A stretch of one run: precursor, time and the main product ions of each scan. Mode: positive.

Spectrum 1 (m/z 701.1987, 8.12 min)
strong (>30%): 163.039
medium (5-30%): 164.043 177.054 179.072 181.050 325.091
weak (<5%): 180.072 197.081 307.081 326.094 339.109 359.110

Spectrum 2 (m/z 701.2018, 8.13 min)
strong (>30%): 163.040
medium (5-30%): 164.042 177.056 179.071 181.050 197.080 325.092
weak (<5%): 307.079 326.108 339.108

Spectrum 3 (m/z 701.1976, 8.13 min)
strong (>30%): 163.039
medium (5-30%): 164.043 177.057 179.070 181.048 325.091
weak (<5%): 197.080 307.078 326.098

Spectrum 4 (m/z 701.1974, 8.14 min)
strong (>30%): 163.039
medium (5-30%): 164.043 177.054 179.071 181.048 325.092
weak (<5%): 197.081 307.084 326.094

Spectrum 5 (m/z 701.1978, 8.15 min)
strong (>30%): 163.039
medium (5-30%): 164.043 177.054 179.071 181.049 325.094
weak (<5%): 197.082 307.088 326.093

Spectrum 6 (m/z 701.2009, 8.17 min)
strong (>30%): 163.039
medium (5-30%): 164.044 177.055 179.073 181.052 325.092
weak (<5%): 197.080 307.086 326.096 339.112

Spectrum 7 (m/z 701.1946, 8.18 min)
strong (>30%): 163.040
medium (5-30%): 164.041 177.053 179.072 181.047 325.091 326.096
weak (<5%): 180.076 197.078 307.083 339.101

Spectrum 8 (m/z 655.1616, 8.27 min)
strong (>30%): 207.066
medium (5-30%): 163.033 175.042 177.062 208.065 287.059 351.105 369.117
weak (<5%): 370.121 452.131

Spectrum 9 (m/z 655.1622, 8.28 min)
strong (>30%): 207.065
medium (5-30%): 208.067 287.055 351.107 369.121 370.116
weak (<5%): 175.042 177.058 208.140 288.061 371.110

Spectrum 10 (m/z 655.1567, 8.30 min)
strong (>30%): 207.065
medium (5-30%): 175.039 177.043 208.066 287.055 351.105 369.117
weak (<5%): 119.064 163.048 285.221 288.060 317.059 370.129

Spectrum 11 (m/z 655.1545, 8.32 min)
strong (>30%): 207.065
medium (5-30%): 163.050 175.034 208.066 287.060 351.110 369.111

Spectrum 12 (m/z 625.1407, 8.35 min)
strong (>30%): 177.054
medium (5-30%): 163.040 178.061 287.056 288.057 321.096 339.111 339.160
weak (<5%): 138.928

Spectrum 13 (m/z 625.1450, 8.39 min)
strong (>30%): 177.054
medium (5-30%): 178.057 287.054 321.093 339.107
weak (<5%): 145.029 195.059 288.058

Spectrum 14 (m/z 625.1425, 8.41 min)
strong (>30%): 177.055
medium (5-30%): 145.027 178.059 287.055 321.099 339.107
weak (<5%): 288.059 340.108

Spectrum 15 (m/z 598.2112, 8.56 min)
strong (>30%): 163.038 274.143
medium (5-30%): 126.091 149.061 275.143 275.191 305.252 325.090

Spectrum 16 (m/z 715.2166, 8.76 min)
strong (>30%): 177.054
medium (5-30%): 163.040 178.061 179.067 339.108
weak (<5%): 89.038 145.023 195.064 321.095 382.681

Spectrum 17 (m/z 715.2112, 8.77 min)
strong (>30%): 177.054
medium (5-30%): 178.058 179.071 339.112
weak (<5%): 163.040 195.070 197.082 321.102 340.107 341.117 517.137

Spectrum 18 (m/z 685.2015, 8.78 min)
strong (>30%): 163.041 179.071 325.088
medium (5-30%): 147.037 147.072 164.041 165.050 179.130 181.048 197.082 326.095
weak (<5%): 177.057 180.081 343.106 507.104

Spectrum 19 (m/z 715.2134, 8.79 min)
strong (>30%): 177.055
medium (5-30%): 163.041 178.059 179.070 321.096 339.108 340.116
weak (<5%): 145.026 195.068

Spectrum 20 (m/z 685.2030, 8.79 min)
strong (>30%): 163.039
medium (5-30%): 147.043 164.044 179.070 181.048 325.091
weak (<5%): 148.147 149.079 182.045 197.076 269.268 307.102 326.095 343.107

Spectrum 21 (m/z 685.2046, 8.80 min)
strong (>30%): 163.039
medium (5-30%): 147.043 164.046 179.070 180.074 181.049 197.081 307.090 325.091
weak (<5%): 145.023 151.076 165.054 177.060 182.071 195.121 233.131 308.074 323.112 341.113 344.132

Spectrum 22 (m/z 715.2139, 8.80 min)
strong (>30%): 177.055
medium (5-30%): 178.058 179.071 339.107
weak (<5%): 145.026 163.039 197.082 321.090 340.117 341.118

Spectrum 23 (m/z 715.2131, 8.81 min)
strong (>30%): 177.055
medium (5-30%): 163.037 178.062 179.067 339.105
weak (<5%): 161.063 197.081 321.100 340.110

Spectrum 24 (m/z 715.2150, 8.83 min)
strong (>30%): 177.055
medium (5-30%): 178.054 179.069 339.109
weak (<5%): 145.028 163.039 321.091 340.113

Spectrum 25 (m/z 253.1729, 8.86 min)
strong (>30%): 71.049 99.045
medium (5-30%): 69.081 93.067 105.070 107.085 119.086 121.101 123.081 159.119 177.150
weak (<5%): 83.048 143.082 189.162

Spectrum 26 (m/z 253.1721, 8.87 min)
strong (>30%): 99.044
medium (5-30%): 71.050 95.049 95.083 105.069 119.083 121.101 122.103 159.119
weak (<5%): 72.049 91.059 176.147

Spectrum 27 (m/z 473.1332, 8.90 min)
strong (>30%): 163.040
medium (5-30%): 127.036 131.052 149.058 149.097 164.046 307.081 311.090
weak (<5%): 123.068

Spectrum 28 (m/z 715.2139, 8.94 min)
strong (>30%): 163.039
medium (5-30%): 164.044 177.059 179.071 181.050 195.069 197.079 307.081 325.091 326.096
weak (<5%): 109.065 180.076 181.097 182.061 198.079 261.035 339.095 373.094 373.140 501.132

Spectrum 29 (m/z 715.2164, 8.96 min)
strong (>30%): 163.039
medium (5-30%): 164.043 177.055 179.071 181.051 307.087 325.091
weak (<5%): 178.054 195.063 197.077 326.092 373.125

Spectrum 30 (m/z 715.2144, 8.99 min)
strong (>30%): 163.039
medium (5-30%): 164.043 177.056 179.070 181.051 325.092
weak (<5%): 178.057 197.085 307.081 326.096

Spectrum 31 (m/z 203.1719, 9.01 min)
strong (>30%): 105.069 119.086 147.114
medium (5-30%): 67.054 69.069 77.040 79.055 81.070 91.055 93.072 95.085 106.075 107.085 109.101 121.103 123.117 131.084 133.100 145.099 148.119 161.129
weak (<5%): 116.055 159.120 173.134

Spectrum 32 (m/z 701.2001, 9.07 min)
strong (>30%): 163.039 177.054
medium (5-30%): 127.037 145.029 147.040 164.047 165.052 181.054 305.106 327.082 521.198

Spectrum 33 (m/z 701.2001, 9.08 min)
strong (>30%): 163.040 177.054
medium (5-30%): 145.029 147.043 164.041 164.110 178.058 195.060 359.104 646.777 701.200
weak (<5%): 165.056 328.102 345.090

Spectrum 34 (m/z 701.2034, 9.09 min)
strong (>30%): 163.040 177.054
medium (5-30%): 145.027 164.045 165.048 178.060 178.082 179.063 181.046 327.094 345.117 359.119
weak (<5%): 265.138 521.147

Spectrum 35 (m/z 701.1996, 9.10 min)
strong (>30%): 163.040 177.056
medium (5-30%): 119.050 145.030 147.040 164.042 165.056 178.063 195.067 345.094 359.119
weak (<5%): 360.115

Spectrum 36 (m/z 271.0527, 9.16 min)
strong (>30%): 111.043 131.091 153.016
medium (5-30%): 91.057 142.085

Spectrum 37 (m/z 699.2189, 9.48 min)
strong (>30%): 177.057
medium (5-30%): 147.045 177.113 178.057 179.071 180.074 339.104 341.109
weak (<5%): 195.064 309.097 343.164 548.244

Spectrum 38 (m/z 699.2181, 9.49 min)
strong (>30%): 177.054
medium (5-30%): 147.046 178.055 179.070 339.108 340.113
weak (<5%): 145.031 321.091

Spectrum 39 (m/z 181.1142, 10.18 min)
strong (>30%): 79.055 91.054 93.070 105.072 107.087 121.104 135.117
medium (5-30%): 67.051 69.036 69.071 72.937 77.037 81.068 94.073 95.086 96.085 97.064 103.055 106.078 107.051 108.090 111.079 117.071 119.084 120.093 121.065 123.080 128.075 130.075 136.117 139.075 145.100 146.095 157.079 163.111 163.159

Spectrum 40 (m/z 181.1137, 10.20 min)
strong (>30%): 93.069 95.086 107.086 121.101 135.116
medium (5-30%): 67.055 69.035 69.068 77.036 79.053 81.070 83.047 91.054 97.065 105.070 107.051 108.093 109.101 111.043 119.089 120.093 121.062 122.105 125.058 130.079 139.077 145.102 148.086 163.112
weak (<5%): 81.108 95.049 97.970 136.118 164.113

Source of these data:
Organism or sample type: Eremophila weldii
Instrument: micrOTOF-Q II
Phylogenetic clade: h3
Material: leaf extract
Setting: eremean
Title: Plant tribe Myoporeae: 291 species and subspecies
